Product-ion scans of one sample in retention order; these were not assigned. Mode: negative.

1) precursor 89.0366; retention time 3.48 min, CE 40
strong, 20-100%	87.0085 83.0578 69.0303

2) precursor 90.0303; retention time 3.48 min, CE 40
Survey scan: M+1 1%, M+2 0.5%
strong, 20-100%	90.0278
weak, 0-5%	88.0125 72.9606 71.1592 70.4652 70.3930 70.3016 52.8739

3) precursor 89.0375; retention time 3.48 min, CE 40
strong, 20-100%	87.0086 71.0139

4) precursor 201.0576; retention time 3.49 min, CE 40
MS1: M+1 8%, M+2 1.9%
strong, 20-100%	201.0578 115.0208

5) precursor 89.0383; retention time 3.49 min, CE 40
strong, 20-100%	87.0088 71.0138

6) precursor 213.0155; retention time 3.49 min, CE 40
strong, 20-100%	197.9920 133.0491 80.9652 79.9574
medium, 5-20%	124.9352 80.9565
weak, 0-5%	156.9273 132.0453 81.9644 80.0139 65.9985

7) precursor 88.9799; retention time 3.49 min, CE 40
strong, 20-100%	87.0088 71.0138

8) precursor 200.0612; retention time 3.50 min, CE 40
strong, 20-100%	200.0614 114.0244
weak, 0-5%	115.0206

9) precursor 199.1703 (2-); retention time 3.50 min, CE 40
strong, 20-100%	199.1705 114.0245
medium, 5-20%	93.0347
weak, 0-5%	376.3375 304.2722 240.9124 180.9427 179.5615 149.0253 103.5813 99.9258 84.9486

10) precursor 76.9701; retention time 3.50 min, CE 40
strong, 20-100%	76.9701
weak, 0-5%	59.9851 59.9672

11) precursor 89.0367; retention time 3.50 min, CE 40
strong, 20-100%	87.0084 71.0138 67.0626

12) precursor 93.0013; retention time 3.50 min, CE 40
strong, 20-100%	76.9876 74.9909 65.0396

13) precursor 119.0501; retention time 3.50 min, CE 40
strong, 20-100%	119.0502 101.9240
medium, 5-20%	102.9235

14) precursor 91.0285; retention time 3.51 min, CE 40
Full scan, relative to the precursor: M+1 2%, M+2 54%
strong, 20-100%	91.0284 74.9908
medium, 5-20%	59.9671

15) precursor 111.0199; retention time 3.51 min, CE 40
strong, 20-100%	111.0201
medium, 5-20%	79.9578 74.0056

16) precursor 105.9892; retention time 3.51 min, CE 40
strong, 20-100%	78.9589 59.9964
medium, 5-20%	105.9889 54.9999

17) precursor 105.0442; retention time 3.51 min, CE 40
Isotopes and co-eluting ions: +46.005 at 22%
strong, 20-100%	105.0442 61.0179 60.9173 59.0136

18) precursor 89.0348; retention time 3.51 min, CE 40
strong, 20-100%	75.3322 73.9699 69.0343

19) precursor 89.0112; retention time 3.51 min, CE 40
strong, 20-100%	87.1135 87.0088 71.0139

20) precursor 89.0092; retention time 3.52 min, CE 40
strong, 20-100%	87.0088 71.0139

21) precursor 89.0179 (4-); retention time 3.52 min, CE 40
strong, 20-100%	259.9086 99.9621 87.0089 73.9464 71.0137 66.8370 50.4971

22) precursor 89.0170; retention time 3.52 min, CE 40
strong, 20-100%	76.5113 74.2295 71.0139

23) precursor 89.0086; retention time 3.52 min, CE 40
strong, 20-100%	87.0087 79.1175 71.0140 61.7980

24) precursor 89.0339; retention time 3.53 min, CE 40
strong, 20-100%	87.0087 71.0139
medium, 5-20%	72.9932

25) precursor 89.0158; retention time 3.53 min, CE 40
strong, 20-100%	87.0088 71.0139
medium, 5-20%	72.9929

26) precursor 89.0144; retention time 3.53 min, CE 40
strong, 20-100%	87.0088 71.0139

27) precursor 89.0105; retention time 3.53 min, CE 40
strong, 20-100%	87.0087 71.0139

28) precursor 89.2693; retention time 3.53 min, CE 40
strong, 20-100%	81.8952 71.0136 70.7977 58.5445

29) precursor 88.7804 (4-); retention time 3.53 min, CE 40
strong, 20-100%	290.8472 230.5663 229.1270 213.2314 112.4982 108.3396 86.9325 71.0136 68.5184 56.6524

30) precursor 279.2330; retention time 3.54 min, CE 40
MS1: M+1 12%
strong, 20-100%	279.2332
weak, 0-5%	96.9601 69.8072

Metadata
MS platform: Thermo Q Exactive HF-X Orbitrap
Study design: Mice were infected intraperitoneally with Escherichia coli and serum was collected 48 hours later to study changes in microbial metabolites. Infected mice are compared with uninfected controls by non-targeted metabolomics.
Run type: pooled QC
Method: negative ion data-dependent MS/MS
Run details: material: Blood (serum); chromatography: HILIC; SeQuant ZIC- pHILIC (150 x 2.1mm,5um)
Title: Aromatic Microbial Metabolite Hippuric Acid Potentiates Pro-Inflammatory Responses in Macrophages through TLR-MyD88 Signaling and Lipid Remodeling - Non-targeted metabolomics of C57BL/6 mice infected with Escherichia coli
